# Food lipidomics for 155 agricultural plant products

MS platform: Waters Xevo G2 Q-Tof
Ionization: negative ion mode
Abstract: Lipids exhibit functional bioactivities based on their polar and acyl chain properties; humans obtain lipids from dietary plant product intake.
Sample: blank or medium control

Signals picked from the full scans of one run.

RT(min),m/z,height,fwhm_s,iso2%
5.73,318.710,1.1e2,3,-
5.74,157.048,3.7e2,2,-
5.74,146.964,2.3e2,2,-
5.74,123.055,1.5e2,5,-
5.74,142.884,3.6e2,3,-
5.74,121.044,2.1e2,3,-
5.75,216.879,1.6e2,2,-
5.75,197.812,3.4e2,1,-
5.75,297.872,1.4e2,4,-
5.75,162.839,3.4e2,2,-
5.75,121.040,2.4e2,3,-
5.76,158.975,2.5e2,2,-
5.76,123.060,1.6e2,2,-
5.76,120.056,8.4e1,2,-
5.77,195.811,2.7e2,2,-
5.77,288.758,1.8e2,4,-
5.77,100.935,2.6e2,2,-
5.77,146.883,1.6e2,1,-
5.77,130.040,1.2e2,1,-
5.77,324.719,1.1e2,2,-
5.77,143.865,8.1e1,1,-
5.78,320.721,3.9e2,3,-
5.79,146.963,3.5e2,2,-
5.79,181.936,1.9e2,2,-
5.79,221.845,3.8e2,6,-
5.79,224.895,6.1e1,2,-
5.80,187.861,1.5e2,2,-
5.80,106.039,3.3e2,1,-
5.80,111.012,1.9e2,2,-
5.80,158.977,2.6e2,5,-
5.80,181.942,1.6e2,3,-
5.81,199.810,3.0e2,2,-
5.81,191.017,1.5e2,1,-
5.81,113.001,1.3e2,3,-
5.82,299.196,3.4e2,3,-
5.83,144.887,3.0e2,2,-
5.84,324.715,3.8e2,4,-
5.84,142.881,3.0e2,2,-
5.84,160.837,1.4e2,2,-
5.84,134.034,1.4e2,4,-
5.84,181.936,1.6e2,2,-
5.85,100.934,1.6e2,3,-
5.85,137.029,7.7e1,2,-
5.85,257.820,2.8e2,3,-
5.85,158.977,1.8e2,3,-
5.86,255.824,3.6e2,6,-
5.86,121.042,2.5e2,2,-
5.86,142.889,1.8e2,4,-
5.86,182.836,1.8e2,1,-
5.87,197.811,2.9e2,2,-
5.87,187.943,9.0e1,2,-
5.87,122.040,1.5e2,3,-
5.87,144.883,3.7e2,1,-
5.87,191.020,2.9e2,1,-
5.88,107.026,1.8e2,2,-
5.88,130.043,1.7e2,3,-
5.89,146.964,3.6e2,2,-
5.89,671.457,2.2e2,2,-
5.89,187.863,1.8e2,2,-
5.89,121.045,1.4e2,2,-
5.89,157.047,1.2e2,2,-
5.89,158.971,8.3e1,1,-
5.90,142.881,2.6e2,1,-
5.90,160.839,1.7e2,2,-
5.90,100.933,2.0e2,4,-
5.90,261.898,2.0e2,2,-
5.91,245.896,1.9e2,1,-
5.91,106.044,1.5e2,3,-
5.92,318.716,1.9e2,3,-
5.93,257.823,2.6e2,2,-
5.94,243.900,3.3e2,2,-
5.94,123.056,1.0e2,7,-
5.95,223.846,1.3e2,1,-
5.95,136.054,1.8e2,2,-
5.95,245.896,1.7e2,2,-
5.95,158.974,2.6e2,2,-
5.95,324.712,1.6e2,3,-
5.96,191.019,1.5e2,3,-
5.98,255.824,2.7e2,2,-
5.98,107.029,1.2e2,2,-
5.99,142.883,2.9e2,4,-
5.99,116.029,1.2e2,3,-
6.00,261.891,1.6e2,3,-
6.00,144.883,3.0e2,2,-
6.01,695.462,1.2e2,2,-
6.01,243.897,3.6e2,2,-
6.01,160.839,2.7e2,1,-
6.01,257.822,2.4e2,2,-
6.02,121.040,3.0e2,3,-
6.02,100.935,2.4e2,2,-
6.03,162.839,2.0e2,2,-
6.03,137.037,1.1e2,1,-
6.03,318.717,2.1e2,1,-
6.04,225.927,8.2e1,2,-
6.04,299.203,2.9e2,2,-
6.05,111.008,2.4e2,2,-
6.05,126.029,9.3e1,2,-
6.06,106.041,1.1e2,3,-
6.06,174.055,6.4e1,1,-
6.06,123.056,2.5e2,3,-
